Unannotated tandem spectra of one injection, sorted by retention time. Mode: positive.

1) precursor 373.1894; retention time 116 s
145.0771 (85), 163.0486 (73), 247.9165 (165), 271.9157 (79), 313.9339 (95), 331.9431 (113), 355.1757 (119), 355.9429 (86), 371.1731 (240), 373.1893 (999)

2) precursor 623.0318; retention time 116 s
331.9434 (101), 393.9633 (185), 415.9654 (121), 455.9829 (181), 475.9895 (182), 477.9845 (324), 540.0040 (823), 541.0062 (104), 558.0152 (279), 623.0315 (999)

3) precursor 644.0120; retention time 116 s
325.2022 (999), 326.2057 (213), 327.2183 (885), 328.2201 (186), 339.1810 (190), 340.1862 (72), 341.1965 (216), 343.2114 (68), 602.0255 (189), 644.0093 (381)

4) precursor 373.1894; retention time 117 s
84.9929 (140), 100.9376 (69), 161.0709 (69), 247.9166 (156), 269.9216 (60), 297.1923 (82), 307.9850 (65), 371.1695 (156), 371.2144 (60), 373.1897 (999)

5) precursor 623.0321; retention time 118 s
331.9430 (111), 393.9627 (177), 413.9692 (120), 415.9656 (123), 455.9818 (170), 475.9883 (186), 477.9850 (309), 540.0037 (852), 558.0154 (284), 623.0316 (999)

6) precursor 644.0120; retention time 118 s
325.2032 (729), 326.2065 (350), 327.2188 (999), 328.2206 (293), 339.1777 (138), 341.1920 (168), 343.2107 (96), 602.0236 (273), 622.0283 (172), 644.0079 (444)

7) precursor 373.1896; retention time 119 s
84.9941 (443), 105.0397 (64), 135.0910 (61), 161.0728 (65), 177.1384 (63), 247.9204 (61), 297.1915 (201), 353.9547 (68), 371.1770 (222), 373.1891 (999)

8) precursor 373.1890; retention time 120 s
84.9933 (455), 121.0722 (70), 177.0711 (60), 177.1402 (72), 229.9046 (61), 297.1942 (146), 331.9449 (64), 371.1746 (169), 371.2091 (65), 373.1895 (999)

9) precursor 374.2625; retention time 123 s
84.9934 (266), 145.0738 (137), 157.0755 (105), 159.0934 (98), 163.0499 (124), 166.0635 (143), 177.0662 (261), 177.1411 (98), 297.1931 (110), 374.2603 (999)

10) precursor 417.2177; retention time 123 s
215.0416 (28), 225.0261 (34), 327.1866 (46), 339.1756 (33), 355.1573 (50), 357.1941 (199), 358.1962 (52), 387.2065 (60), 399.2100 (31), 417.2174 (999)

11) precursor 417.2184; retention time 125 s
218.8397 (25), 309.1431 (32), 327.1820 (52), 357.1933 (350), 358.1988 (61), 359.1684 (26), 387.2020 (56), 399.2088 (79), 401.1609 (48), 417.2182 (999)

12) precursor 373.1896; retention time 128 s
58.9211 (122), 247.9167 (105), 271.9139 (99), 311.9335 (84), 317.9827 (95), 331.9474 (100), 355.9515 (123), 357.1896 (89), 371.1745 (180), 373.1893 (999)

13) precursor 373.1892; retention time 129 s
119.0578 (112), 149.0684 (132), 204.9540 (108), 270.9581 (153), 297.9821 (190), 331.9423 (131), 355.9451 (135), 371.1752 (306), 371.2153 (137), 373.1884 (999)

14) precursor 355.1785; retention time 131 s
119.0556 (109), 130.0508 (94), 147.0541 (84), 173.0715 (122), 201.0679 (137), 243.0435 (102), 250.9454 (86), 355.1794 (999)

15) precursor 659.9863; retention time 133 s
325.2020 (931), 326.2095 (154), 327.2182 (776), 341.1963 (638), 342.1985 (207), 343.1781 (138), 343.2147 (376), 345.2298 (333), 355.1785 (206), 357.1942 (999)

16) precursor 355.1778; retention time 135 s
105.0378 (108), 114.8865 (100), 119.0554 (178), 131.0536 (105), 133.0753 (103), 138.0291 (95), 159.0553 (112), 188.8980 (123), 353.1632 (99), 355.1761 (999)

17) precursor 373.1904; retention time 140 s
58.9202 (54), 107.0540 (66), 175.0524 (47), 247.9159 (117), 253.9689 (56), 271.9205 (61), 309.9381 (50), 310.9007 (42), 371.1733 (200), 373.1901 (999)

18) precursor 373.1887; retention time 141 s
118.9507 (78), 229.9028 (67), 243.9240 (80), 247.9146 (105), 297.9722 (93), 331.9415 (66), 355.9442 (72), 357.1952 (59), 371.1744 (190), 373.1897 (999)

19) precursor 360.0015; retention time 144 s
119.0555 (201), 133.0732 (383), 143.0591 (217), 159.0926 (282), 163.0834 (197), 198.1161 (191), 316.1988 (191), 341.1811 (236), 357.1935 (999), 358.2017 (583)

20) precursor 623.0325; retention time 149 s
331.9427 (91), 393.9630 (171), 413.9708 (118), 415.9653 (97), 455.9830 (149), 475.9895 (189), 477.9849 (317), 540.0036 (794), 558.0148 (278), 623.0319 (999)

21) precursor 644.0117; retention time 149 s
325.2023 (999), 326.2061 (205), 327.2171 (921), 328.2205 (179), 339.1834 (117), 340.1835 (74), 341.1945 (172), 602.0192 (210), 622.0369 (82), 644.0140 (409)

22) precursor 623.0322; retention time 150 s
331.9425 (112), 393.9632 (207), 413.9703 (121), 415.9650 (114), 455.9819 (180), 475.9887 (211), 477.9850 (361), 540.0039 (877), 558.0145 (287), 623.0311 (999)

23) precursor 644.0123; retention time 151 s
325.2023 (999), 326.2055 (207), 327.2174 (892), 328.2190 (266), 339.1801 (229), 341.1974 (251), 343.2130 (153), 582.0156 (120), 602.0243 (352), 644.0126 (464)

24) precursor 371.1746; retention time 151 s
105.0383 (148), 119.0561 (191), 271.9192 (188), 290.1950 (115), 297.9787 (151), 309.9321 (118), 353.1655 (113), 369.1496 (168), 369.1941 (220), 371.1724 (999)

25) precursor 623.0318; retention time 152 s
331.9432 (107), 393.9630 (176), 413.9710 (118), 415.9662 (116), 455.9827 (172), 475.9896 (202), 477.9850 (329), 540.0035 (820), 558.0154 (269), 623.0316 (999)

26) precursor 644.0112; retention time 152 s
325.1551 (91), 325.2003 (932), 326.2058 (320), 327.2171 (999), 328.2223 (284), 339.1827 (198), 341.1946 (241), 602.0210 (330), 622.0300 (116), 644.0184 (672)

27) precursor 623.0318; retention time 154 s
331.9428 (102), 393.9624 (207), 413.9694 (118), 415.9660 (118), 455.9828 (184), 475.9899 (199), 477.9847 (321), 540.0035 (886), 558.0147 (275), 623.0313 (999)

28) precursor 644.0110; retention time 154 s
325.2031 (999), 326.2061 (98), 327.2190 (927), 328.2234 (162), 339.1824 (143), 340.1904 (66), 341.1984 (187), 343.2144 (76), 602.0225 (207), 644.0076 (269)

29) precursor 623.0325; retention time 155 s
331.9432 (102), 393.9635 (179), 413.9703 (117), 415.9665 (108), 455.9834 (156), 475.9895 (185), 477.9854 (330), 540.0037 (834), 558.0148 (263), 623.0319 (999)

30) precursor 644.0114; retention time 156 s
325.2034 (999), 326.2088 (216), 327.2191 (906), 328.2228 (293), 339.1851 (138), 341.2000 (220), 343.2158 (78), 602.0279 (321), 603.0220 (77), 644.0119 (355)

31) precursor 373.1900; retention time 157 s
121.0718 (74), 169.0777 (54), 247.9153 (149), 269.9179 (60), 297.9780 (111), 313.9350 (94), 355.9435 (63), 371.1715 (153), 371.2115 (71), 373.1891 (999)

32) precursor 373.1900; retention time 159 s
58.9213 (50), 121.0708 (40), 167.9859 (38), 199.0927 (39), 247.9127 (92), 329.9506 (49), 355.9430 (49), 357.1900 (43), 371.1748 (254), 373.1898 (999)

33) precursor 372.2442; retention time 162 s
84.9926 (393), 100.9370 (379), 157.0766 (563), 229.9059 (680), 247.9171 (717), 267.9284 (319), 297.1700 (339), 297.9785 (999), 313.9310 (791), 355.9447 (373)

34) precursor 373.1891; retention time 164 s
145.0753 (59), 247.9133 (58), 285.1721 (64), 288.9738 (70), 331.9422 (59), 343.1739 (58), 353.9438 (55), 355.9437 (81), 371.1765 (216), 373.1907 (999)

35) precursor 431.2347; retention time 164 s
282.9585 (55), 355.1526 (72), 359.1769 (58), 369.1543 (108), 371.1750 (96), 371.2089 (117), 373.1787 (69), 429.1798 (88), 429.2214 (59), 431.2334 (999)

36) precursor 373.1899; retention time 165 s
149.0693 (60), 247.9153 (187), 331.9400 (68), 339.1488 (65), 355.1746 (60), 356.2456 (93), 357.1966 (91), 371.1727 (336), 371.2088 (113), 373.1892 (999)

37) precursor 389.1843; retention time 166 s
95.0510 (115), 267.1595 (93), 341.1691 (101), 355.1478 (97), 359.1784 (156), 360.1853 (99), 371.1768 (116), 372.1847 (97), 387.1642 (132), 389.1858 (999)

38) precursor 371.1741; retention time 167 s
159.0614 (133), 247.9188 (367), 271.9183 (128), 297.9774 (241), 339.1511 (135), 355.9426 (138), 356.2485 (262), 369.1588 (264), 369.1999 (175), 371.1731 (999)

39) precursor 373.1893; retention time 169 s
118.9527 (80), 135.0518 (73), 247.9135 (113), 271.9256 (81), 276.9688 (76), 297.9811 (77), 355.1861 (76), 355.9477 (126), 371.1706 (208), 373.1899 (999)

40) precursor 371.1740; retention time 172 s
124.0835 (136), 201.0684 (154), 243.1195 (449), 247.9155 (186), 271.1163 (171), 339.1444 (298), 355.1785 (189), 355.9439 (177), 369.1573 (564), 371.1698 (999)

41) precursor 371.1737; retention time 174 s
100.9378 (170), 131.0578 (185), 143.0568 (181), 188.0244 (186), 199.0899 (153), 211.0933 (166), 247.9133 (155), 269.9216 (154), 369.1568 (424), 371.1731 (999)

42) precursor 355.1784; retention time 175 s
81.0340 (68), 93.0364 (64), 107.0533 (64), 116.9552 (58), 131.0595 (62), 135.0538 (69), 147.0885 (65), 159.0926 (86), 161.1105 (57), 355.1782 (999)

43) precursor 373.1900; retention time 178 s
100.9386 (106), 129.0383 (89), 145.0744 (91), 157.0772 (86), 247.9168 (150), 355.1754 (85), 355.9440 (81), 371.1721 (203), 371.2059 (118), 373.1888 (999)

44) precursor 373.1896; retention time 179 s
100.9383 (57), 130.9706 (49), 229.9017 (69), 246.9068 (64), 248.9008 (50), 297.9742 (50), 355.1770 (66), 357.1909 (53), 371.1769 (257), 373.1894 (999)

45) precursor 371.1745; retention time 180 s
107.0528 (111), 159.0560 (135), 243.1192 (116), 247.9143 (213), 297.9749 (112), 331.9388 (116), 355.1797 (122), 355.9415 (156), 369.1581 (340), 371.1736 (999)

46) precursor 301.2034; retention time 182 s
105.0373 (999), 119.0560 (785), 131.0577 (845), 133.0724 (813), 143.0591 (823), 145.0744 (778), 147.0908 (840), 157.0756 (716), 159.0909 (690), 175.0885 (711)

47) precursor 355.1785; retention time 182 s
133.0726 (50), 135.0934 (52), 143.0597 (54), 147.0903 (66), 161.0747 (58), 188.0969 (55), 254.0673 (53), 325.1672 (61), 353.1610 (99), 355.1789 (999)

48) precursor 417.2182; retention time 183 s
149.0709 (11), 206.9046 (9), 313.2012 (40), 314.2041 (9), 355.1776 (26), 357.1933 (246), 358.1958 (65), 375.2031 (9), 415.2015 (21), 417.2174 (999)

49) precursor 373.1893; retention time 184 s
119.0574 (23), 133.0728 (25), 247.9165 (51), 265.9286 (24), 307.9747 (22), 345.1885 (25), 355.1791 (262), 356.1816 (72), 371.1748 (101), 373.1902 (999)

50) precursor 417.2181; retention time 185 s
177.0679 (32), 253.0093 (37), 343.1459 (34), 355.1776 (130), 357.1922 (397), 358.1935 (43), 359.1995 (35), 387.1691 (31), 415.2016 (239), 417.2176 (999)

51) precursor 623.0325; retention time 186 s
393.9628 (187), 413.9702 (123), 415.9662 (121), 455.9827 (171), 475.9893 (179), 477.9846 (340), 540.0040 (837), 541.0060 (114), 558.0151 (266), 623.0317 (999)

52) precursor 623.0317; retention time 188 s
393.9639 (189), 413.9700 (134), 415.9662 (118), 455.9829 (169), 475.9898 (202), 477.9851 (362), 540.0038 (880), 541.0073 (99), 558.0162 (277), 623.0319 (999)

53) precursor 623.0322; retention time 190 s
331.9431 (98), 393.9625 (184), 413.9699 (122), 415.9657 (115), 455.9835 (166), 475.9895 (185), 477.9853 (331), 540.0038 (831), 558.0148 (268), 623.0318 (999)

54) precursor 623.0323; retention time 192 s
393.9630 (172), 413.9702 (109), 415.9659 (109), 455.9822 (143), 475.9887 (153), 477.9845 (308), 540.0040 (815), 541.0071 (90), 558.0138 (255), 623.0316 (999)

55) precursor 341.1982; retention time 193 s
105.0380 (98), 119.0550 (153), 121.0719 (104), 133.0738 (119), 143.0580 (90), 145.0767 (110), 159.0909 (93), 175.0895 (93), 339.1824 (243), 341.1973 (999)

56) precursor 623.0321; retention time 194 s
393.9631 (151), 413.9701 (104), 415.9653 (91), 455.9821 (143), 475.9888 (155), 477.9840 (292), 540.0038 (771), 541.0073 (96), 558.0141 (235), 623.0314 (999)

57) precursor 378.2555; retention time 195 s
151.0491 (396), 163.0511 (742), 165.0665 (999), 177.0682 (444), 191.0859 (352), 203.0866 (733), 273.1690 (293), 283.1539 (324), 301.1688 (357), 333.1941 (676)

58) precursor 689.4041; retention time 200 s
354.1852 (13), 355.1783 (537), 356.1817 (122), 357.1938 (999), 358.1975 (206), 359.2015 (25)

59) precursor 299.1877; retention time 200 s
131.0579 (838), 143.0585 (783), 145.0750 (999), 149.0706 (818), 161.0709 (751), 183.0955 (895), 223.1302 (927), 241.1407 (851), 251.1270 (939), 299.1889 (795)

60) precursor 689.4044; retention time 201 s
355.1786 (193), 356.1821 (42), 357.1942 (999), 358.1973 (194), 359.2008 (25)

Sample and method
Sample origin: Sarcophyton glaucum
Mass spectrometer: maXis
Preparation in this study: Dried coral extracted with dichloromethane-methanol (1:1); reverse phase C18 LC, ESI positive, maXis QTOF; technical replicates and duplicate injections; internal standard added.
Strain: S. glaucum clade D
Method: C18 reverse phase, ESI positive, maXis
Setting: Siaies Tunnel
Material: soft coral crude extract
Latitude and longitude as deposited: 7.31 N, 134.23 E
Extract: dichloromethane-methanol (1:1)
Title: Sarcophyton coral samples from Palau
Tags: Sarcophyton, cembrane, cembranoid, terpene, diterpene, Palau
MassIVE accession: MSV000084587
